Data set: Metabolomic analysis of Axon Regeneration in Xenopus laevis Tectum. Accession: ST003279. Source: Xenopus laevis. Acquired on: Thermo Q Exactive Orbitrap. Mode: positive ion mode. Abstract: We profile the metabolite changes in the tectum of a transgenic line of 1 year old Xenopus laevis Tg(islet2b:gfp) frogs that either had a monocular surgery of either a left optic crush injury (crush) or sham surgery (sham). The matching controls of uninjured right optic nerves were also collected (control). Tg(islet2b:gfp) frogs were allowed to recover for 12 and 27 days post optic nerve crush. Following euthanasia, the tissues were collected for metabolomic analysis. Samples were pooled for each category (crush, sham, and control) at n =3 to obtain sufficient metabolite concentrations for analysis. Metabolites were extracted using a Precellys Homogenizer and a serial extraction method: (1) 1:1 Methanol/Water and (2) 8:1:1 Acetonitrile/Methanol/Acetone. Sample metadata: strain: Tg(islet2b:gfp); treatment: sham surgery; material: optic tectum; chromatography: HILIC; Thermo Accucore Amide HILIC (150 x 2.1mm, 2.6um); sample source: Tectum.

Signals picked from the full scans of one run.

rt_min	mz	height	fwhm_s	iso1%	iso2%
1.63	443.3328	6.5e5	6	-	-
1.63	146.0184	6.5e5	5	-	-
1.63	440.3567	6.5e5	4	-	-
1.63	410.3462	6.4e5	4	-	-
1.63	148.9930	6.3e5	7	-	-
1.63	719.3511	6.3e5	6	-	-
1.63	186.1847	6.3e5	6	-	-
1.63	90.9769	6.3e5	4	-	-
1.63	543.2468	6.2e5	4	-	-
1.63	400.3044	6.2e5	4	-	-
1.63	449.2858	6.1e5	4	-	-
1.63	172.1690	6.1e5	5	-	-
1.63	158.1536	6.1e5	4	-	-
1.63	394.3515	5.9e5	4	-	-
1.63	512.4142	5.9e5	4	38	-
1.63	571.2988	5.9e5	5	-	-
1.63	254.2834	5.8e5	5	-	-
1.63	337.1452	5.7e5	4	-	-
1.63	283.1741	5.7e5	4	-	-
1.63	272.2937	5.7e5	5	-	-
1.63	581.3643	5.6e5	4	-	-
1.63	312.3615	5.6e5	4	-	-
1.63	414.3350	5.6e5	5	-	-
1.63	424.3617	5.6e5	4	-	-
1.63	370.3667	5.6e5	5	-	-
1.63	434.2653	5.5e5	4	-	-
1.63	614.4817	5.5e5	4	-	-
1.63	371.0910	5.5e5	4	-	-
1.63	372.2578	5.4e5	4	-	-
1.63	242.2471	5.4e5	8	-	-
1.63	155.1538	5.4e5	4	-	-
1.63	219.0944	5.3e5	5	-	-
1.63	483.2467	5.2e5	5	-	-
1.63	196.2054	5.2e5	4	-	-
1.63	564.3570	5.2e5	4	-	-
1.63	752.5128	5.2e5	4	-	-
1.63	314.2160	5.1e5	4	-	-
1.63	390.3352	5.1e5	7	-	-
1.63	786.4736	5.1e5	4	47	-
1.63	195.1486	5.1e5	4	-	-
1.63	542.4241	5.1e5	4	38	-
1.63	150.1273	5.1e5	5	-	-
1.63	396.3305	5.0e5	4	-	-
1.63	556.4401	5.0e5	4	-	-
1.63	214.2159	5.0e5	5	-	-
1.63	483.1638	4.8e5	4	-	-
1.63	82.0529	4.8e5	4	-	-
1.63	122.0963	4.8e5	6	-	-
1.63	399.2492	4.8e5	4	-	-
1.63	231.1265	4.7e5	4	-	-
1.63	71.0820	4.7e5	4	-	-
1.63	380.3357	4.7e5	4	-	-
1.63	114.1277	4.6e5	4	-	-
1.63	487.3587	4.6e5	7	-	-
1.63	182.1898	4.6e5	4	-	-
1.63	484.3827	4.6e5	4	-	-
1.63	169.1694	4.5e5	6	-	-
1.63	615.3250	4.5e5	5	-	-
1.63	600.4660	4.4e5	4	-	-
1.63	477.3080	4.4e5	4	-	-
1.63	81.9883	4.4e5	6	-	-
1.63	101.1075	4.3e5	6	-	-
1.63	680.4780	4.3e5	4	-	-
1.63	148.0963	4.3e5	4	-	-
1.63	252.1433	4.3e5	4	-	-
1.63	165.1382	4.2e5	8	-	-
1.63	540.4237	4.2e5	4	-	-
1.63	729.4163	4.1e5	8	-	-
1.63	459.3273	4.1e5	6	-	-
1.63	528.4089	4.0e5	4	-	-
1.63	625.3901	4.0e5	5	-	-
1.63	589.2695	4.0e5	5	-	-
1.63	465.2595	4.0e5	6	-	-
1.63	352.1810	3.9e5	4	-	-
1.63	499.2205	3.9e5	5	-	-
1.63	220.0790	3.9e5	9	-	-
1.63	230.2471	3.9e5	4	-	-
1.63	387.0857	3.8e5	4	-	-
1.63	477.3418	3.8e5	6	-	-
1.63	608.3833	3.7e5	4	-	-
1.63	457.2757	3.7e5	5	-	-
1.63	97.0762	3.7e5	4	-	-
1.63	481.2602	3.7e5	4	-	-
1.63	405.2595	3.6e5	8	-	-
1.63	453.1659	3.5e5	5	-	-
1.63	659.5811	3.5e5	4	5	-
1.63	659.3507	3.5e5	5	-	-
1.63	366.3203	3.5e5	4	-	-
1.63	270.1901	3.5e5	5	-	-
1.63	414.2139	3.4e5	7	-	-
1.63	286.3094	3.4e5	5	-	-
1.63	136.1117	3.4e5	6	-	-
1.63	243.1548	3.4e5	5	-	-
1.63	429.3172	3.4e5	8	-	-
1.63	658.5078	3.3e5	4	-	-
1.63	541.2604	3.3e5	5	-	-
1.63	796.5395	3.2e5	4	-	-
1.63	449.3472	3.2e5	4	-	-
1.63	97.0399	3.2e5	4	-	-
1.63	316.3201	3.2e5	6	-	-
1.63	473.3433	3.1e5	8	-	-
1.63	633.2955	3.1e5	7	-	-
1.63	316.2373	3.0e5	4	-	-
1.63	586.4503	3.0e5	4	-	-
1.63	644.4919	2.9e5	4	-	-
1.63	703.3772	2.9e5	6	-	-
1.63	200.2367	2.9e5	7	-	-
1.63	763.3775	2.9e5	7	-	-
1.63	313.1973	2.6e5	9	-	-
1.63	572.4347	2.6e5	5	-	-
1.63	114.0662	2.6e5	4	-	-
1.63	405.0521	2.6e5	5	-	-
1.63	352.3046	2.5e5	4	-	-
1.63	669.4159	2.5e5	8	-	-
1.63	120.0807	2.5e5	9	-	-
1.63	334.2859	2.4e5	4	-	-
1.63	362.3038	2.4e5	5	-	-
1.63	159.1124	2.4e5	8	-	-
1.63	472.3616	2.4e5	6	-	-
1.63	630.4766	2.3e5	5	-	-
1.63	445.3119	2.3e5	8	-	-
1.63	280.1901	2.3e5	5	-	-
1.63	276.2679	2.3e5	4	-	-
1.63	416.2839	2.2e5	4	-	-
1.63	521.3347	2.2e5	4	-	-
1.63	240.9662	2.2e5	6	-	-
1.63	616.4606	2.2e5	5	-	-
1.63	386.2371	2.2e5	4	-	-
1.63	504.3361	2.1e5	4	-	-
1.63	437.1744	2.1e5	10	-	-
1.63	474.2678	2.1e5	4	-	-
1.63	382.3301	2.1e5	5	-	-
1.63	652.4095	2.0e5	4	-	-
1.63	206.1018	2.0e5	9	-	-
1.63	479.3575	2.0e5	8	-	-
1.63	472.2736	2.0e5	4	-	-
1.63	830.4999	2.0e5	4	-	-
1.63	222.1693	2.0e5	4	-	-
1.63	585.2868	2.0e5	9	-	-
1.63	516.2957	1.9e5	4	-	-
1.63	429.3712	1.9e5	4	-	-
1.63	106.0864	1.9e5	4	-	-
1.63	713.4193	1.9e5	4	-	-
1.63	540.4451	1.9e5	4	-	-
1.63	461.3468	1.9e5	4	-	-
1.63	590.4242	1.9e5	6	-	-
1.63	484.4345	1.9e5	4	-	-
1.69	87.0920	3.6e5	4	-	-
1.70	79.9901	1.9e6	4	-	-
1.70	318.2910	1.7e6	4	24	42
1.70	282.3145	1.5e6	4	-	-
1.70	233.2005	1.4e6	4	13	-
1.70	468.4396	1.4e6	4	32	-
1.70	123.0551	1.4e6	4	-	-
1.70	353.1440	1.4e6	4	19	-
1.70	342.3354	1.4e6	4	-	-
1.70	88.1124	1.4e6	4	-	-
1.70	261.1299	1.3e6	4	-	-
1.70	532.3826	1.3e6	4	26	-
1.70	566.3434	1.2e6	4	29	-
1.70	610.3696	1.2e6	4	-	-
1.70	217.1040	1.1e6	4	-	-
1.70	263.0879	1.1e6	4	14	-
1.70	305.1559	1.0e6	4	-	-
1.70	698.4217	1.0e6	4	27	-
1.70	488.3564	9.7e5	4	-	-
1.70	393.2845	9.7e5	4	26	-
1.70	212.1486	9.7e5	4	-	-
1.70	520.3311	9.6e5	4	-	-
1.70	81.0451	9.6e5	4	-	-
1.70	620.4346	9.5e5	4	47	10
1.70	118.0862	9.1e5	4	-	-
1.70	346.3091	9.0e5	4	29	-
1.70	522.3174	8.9e5	4	32	33
1.70	132.0029	8.7e5	4	-	-
1.70	228.2679	8.6e5	4	17	-
1.70	430.2420	8.5e5	4	-	-
1.70	125.1071	8.3e5	4	10	-
1.70	314.3042	7.9e5	4	-	-
1.70	139.1226	7.9e5	4	-	-
1.70	273.1662	7.7e5	4	-	-
1.70	349.1820	7.3e5	4	-	-
1.70	416.2264	7.1e5	4	25	-
1.70	118.1225	7.0e5	4	-	-
1.70	195.1221	6.9e5	4	-	-
1.70	123.0789	6.8e5	4	-	-
1.70	478.2914	6.6e5	4	20	-
1.70	239.1481	6.5e5	4	-	-
1.70	102.1279	6.3e5	4	-	-
1.70	365.1559	6.2e5	4	-	-
1.70	324.1500	6.2e5	4	30	-
1.70	326.3770	6.2e5	4	30	-
1.70	409.1819	6.1e5	4	-	-
1.70	141.1382	6.0e5	4	-	-
1.70	208.1173	5.3e5	4	-	-
1.70	318.2780	5.3e5	4	-	-
1.70	100.1122	5.1e5	4	-	-
1.70	206.0821	5.0e5	4	-	-
1.70	182.1898	5.0e5	4	-	-
1.70	708.4868	4.9e5	4	49	-
1.70	393.2079	4.9e5	4	-	-
1.70	742.4476	4.8e5	4	36	-
1.70	348.3248	4.8e5	4	-	-
1.70	368.3510	4.7e5	4	-	-
1.70	564.3569	4.7e5	4	27	-
1.70	144.9817	4.6e5	4	-	-
1.70	116.1069	4.5e5	4	-	-
1.70	312.2885	4.5e5	4	-	-
1.70	368.4238	4.4e5	4	-	-
1.70	321.1299	4.4e5	4	-	-
1.70	366.2910	4.4e5	4	-	-
1.70	111.0917	4.3e5	4	-	-
1.70	453.2079	4.2e5	4	-	-
1.70	308.2420	4.2e5	4	-	-
1.70	270.2782	4.2e5	4	-	-
1.70	268.2108	4.2e5	4	-	-
1.70	130.1588	4.1e5	4	-	-
1.70	106.0864	4.0e5	4	-	-
1.70	498.3983	4.0e5	4	-	-
1.70	612.3663	4.0e5	4	32	-
1.70	153.1382	3.9e5	4	-	-
1.70	277.1039	3.8e5	4	-	-
1.70	285.3270	3.8e5	5	-	-
1.70	196.2054	3.8e5	4	-	-
1.70	173.1068	3.6e5	4	-	-
1.70	400.3042	3.5e5	4	9	-
1.70	468.3880	3.5e5	4	-	-
1.70	372.2578	3.5e5	4	-	-
1.70	215.1248	3.5e5	8	-	-
1.70	577.4118	3.5e5	4	-	-
1.70	179.0632	3.4e5	4	-	-
1.70	786.4736	3.3e5	4	-	-
1.70	608.3827	3.3e5	4	-	-
1.70	454.3721	3.2e5	4	13	-
1.70	708.5089	3.2e5	4	44	-
1.70	659.5807	3.2e5	4	-	-
1.70	173.0780	3.2e5	5	-	-
1.70	270.3146	3.2e5	4	-	-
1.70	438.3775	3.2e5	4	13	-
1.70	337.1452	3.1e5	4	-	-
1.70	277.1130	3.0e5	4	-	-
1.70	242.2833	3.0e5	4	-	-
1.70	299.1201	2.9e5	4	-	-
1.70	394.3512	2.9e5	4	9	-
1.70	553.3119	2.8e5	4	-	-
1.70	424.3615	2.7e5	4	-	-
1.70	114.1277	2.6e5	4	-	-
1.70	121.0161	2.6e5	4	-	-
1.70	410.3461	2.5e5	4	-	-
1.70	371.0908	2.4e5	4	-	-
1.70	374.3403	2.4e5	4	-	-
1.70	483.1636	2.4e5	4	-	-
1.70	434.2652	2.4e5	4	-	-
1.70	69.0453	2.4e5	4	-	-
1.70	97.0762	2.4e5	4	-	-
1.70	484.3825	2.4e5	4	-	-
1.70	251.1844	2.3e5	4	-	-
1.70	230.2471	2.2e5	4	-	-
1.70	222.1693	2.1e5	4	-	-
1.70	366.3200	2.1e5	4	-	-
1.70	688.5178	2.1e5	4	-	-
1.70	158.1535	2.1e5	4	-	-
1.70	396.3306	2.0e5	5	-	-
1.70	250.2004	2.0e5	4	-	-
1.70	481.2601	2.0e5	4	-	-
1.70	462.2403	2.0e5	5	-	-
1.70	115.1229	2.0e5	4	-	-
1.70	449.2857	2.0e5	4	-	-
1.70	433.2397	2.0e5	4	-	-
1.70	416.2838	1.9e5	4	-	-
1.70	326.2525	1.9e5	5	-	-
1.70	156.0417	1.9e5	5	-	-
1.70	698.5324	1.9e5	4	-	-
1.70	97.0398	1.9e5	4	-	-
1.70	460.3098	1.9e5	5	-	-
1.70	473.2628	1.9e5	4	-	-
1.70	445.3336	1.8e5	4	-	-
1.70	405.0518	1.7e5	4	-	-
1.70	90.0916	1.7e5	7	-	-
1.70	195.1486	1.6e5	4	-	-
1.81	74.0969	1.3e6	3	-	-
1.84	74.0969	9.7e5	6	-	-
1.97	133.0756	1.2e6	3	-	-
1.97	121.0160	1.9e5	4	-	-
1.98	488.3565	2.0e6	4	27	-
1.98	566.3434	2.0e6	4	28	29
1.98	460.2676	2.0e6	4	25	-
1.98	139.1226	2.0e6	4	-	-
1.98	346.3091	1.9e6	4	22	-
1.98	416.2264	1.9e6	4	17	-
1.98	118.0862	1.9e6	4	-	-
1.98	263.0880	1.9e6	4	19	-
1.98	342.3354	1.9e6	4	24	-
1.98	576.4086	1.8e6	4	39	-
1.98	123.0789	1.8e6	4	9	-
1.98	217.1040	1.8e6	4	-	-
1.98	118.1226	1.8e6	4	-	-
1.98	123.0551	1.7e6	4	-	-
1.98	610.3696	1.7e6	4	30	29
1.98	251.1845	1.7e6	4	-	-
1.98	314.3042	1.7e6	4	15	-
1.98	95.0606	1.6e6	4	-	-
1.98	79.9901	1.6e6	4	-	-
1.98	313.3201	1.6e6	4	19	-
1.98	522.3174	1.6e6	4	32	29
1.98	69.0453	1.6e6	4	-	-
1.98	620.4347	1.6e6	5	33	-
1.98	393.2845	1.5e6	4	25	-
1.98	141.1382	1.5e6	4	9	-
1.98	240.1797	1.5e6	4	9	-
1.98	308.2421	1.5e6	4	13	-
1.98	268.2109	1.5e6	4	-	-
1.98	82.0530	1.5e6	4	-	-
1.98	271.2735	1.5e6	4	17	-
1.98	444.3303	1.5e6	4	26	-
1.98	353.1440	1.4e6	5	29	-
1.98	352.1812	1.4e6	4	23	-
1.98	299.3047	1.4e6	4	15	-
1.98	153.1382	1.4e6	4	-	-
1.98	144.9817	1.4e6	3	-	-
1.98	478.2914	1.4e6	4	28	28
1.98	318.2780	1.3e6	4	22	-
1.98	285.2891	1.3e6	4	22	-
1.98	349.1819	1.3e6	4	-	-
1.98	654.3955	1.2e6	4	37	28
1.98	258.2783	1.2e6	4	-	-
1.98	328.2318	1.2e6	4	-	-
1.98	432.2366	1.2e6	4	23	-
1.98	326.3770	1.2e6	4	22	-
1.98	698.4217	1.1e6	4	42	22
1.98	273.1662	1.1e6	4	-	-
1.98	348.3248	1.1e6	4	21	51
1.98	168.0651	1.0e6	3	-	-
1.98	452.3202	1.0e6	4	26	-
1.98	250.2005	1.0e6	4	15	-
1.98	148.0964	9.9e5	4	-	-
1.98	664.4607	9.9e5	5	35	-
1.98	421.3157	9.9e5	4	28	-
1.98	312.2885	9.6e5	4	-	-
1.98	337.1451	9.3e5	4	16	-
1.98	340.3198	9.2e5	4	21	-
1.98	365.1559	9.2e5	4	15	-
1.98	430.2420	9.2e5	4	22	-
1.98	393.2079	9.0e5	4	24	-
1.98	173.1069	8.9e5	4	-	-
1.98	270.2783	8.8e5	4	-	-
1.98	366.2909	8.6e5	4	23	33
1.98	321.1298	8.6e5	4	26	-
1.98	130.1588	8.6e5	4	-	-
1.98	97.0399	8.5e5	4	-	-
1.98	179.0632	8.4e5	4	-	-
1.98	296.2937	8.3e5	4	-	-
1.98	116.1069	8.2e5	4	-	-
1.98	203.1748	8.2e5	4	-	-
1.98	252.1433	8.1e5	3	-	-
1.98	708.4866	8.1e5	4	32	-
1.98	296.2422	8.0e5	4	-	-
1.98	434.2652	7.9e5	4	28	29
1.98	111.0917	7.8e5	4	-	-
1.98	400.3044	7.7e5	4	29	-
1.98	87.0920	7.7e5	4	-	-
1.98	132.1016	7.6e5	4	-	-
1.98	368.3509	7.3e5	4	-	-
1.98	242.2834	7.3e5	4	-	-
1.98	338.2596	6.9e5	4	31	30
1.98	182.1898	6.7e5	4	-	-
1.98	299.1203	6.7e5	4	-	-
1.98	437.2341	6.7e5	4	-	-
1.98	328.1379	6.5e5	4	22	-
1.98	483.1638	6.5e5	3	34	-
1.98	409.1819	6.4e5	4	28	-
1.98	277.1131	6.4e5	4	-	-
1.98	134.0791	6.3e5	3	-	-
1.98	146.9799	6.1e5	4	-	-
1.98	368.4238	6.0e5	4	26	-
1.98	97.0762	6.0e5	4	-	-
1.98	159.1124	6.0e5	3	-	-
1.98	215.1247	5.9e5	4	-	-
1.98	283.1741	5.9e5	4	-	-
1.98	206.1017	5.8e5	4	-	-
1.98	399.2491	5.8e5	4	-	-
1.98	195.1486	5.8e5	4	-	-
1.98	438.3774	5.8e5	4	-	-
1.98	277.1039	5.6e5	4	-	-
1.98	180.0584	5.6e5	4	-	-
1.98	742.4478	5.5e5	5	51	24
1.98	453.2080	5.5e5	4	-	-
1.98	84.0641	5.4e5	4	-	-
1.98	270.3145	5.4e5	4	-	-
1.98	497.2340	5.4e5	4	-	-
1.98	231.1265	5.3e5	3	-	-
1.98	708.5087	5.2e5	3	47	-
1.98	277.0768	5.2e5	4	-	-
1.98	196.2054	5.1e5	4	-	-
1.98	374.3404	5.1e5	4	-	-
1.98	155.1440	5.1e5	4	-	-
1.98	127.1228	5.0e5	4	-	-
1.98	482.4035	5.0e5	4	-	-
1.98	190.1068	4.9e5	4	-	-
1.98	394.3513	4.9e5	4	-	-
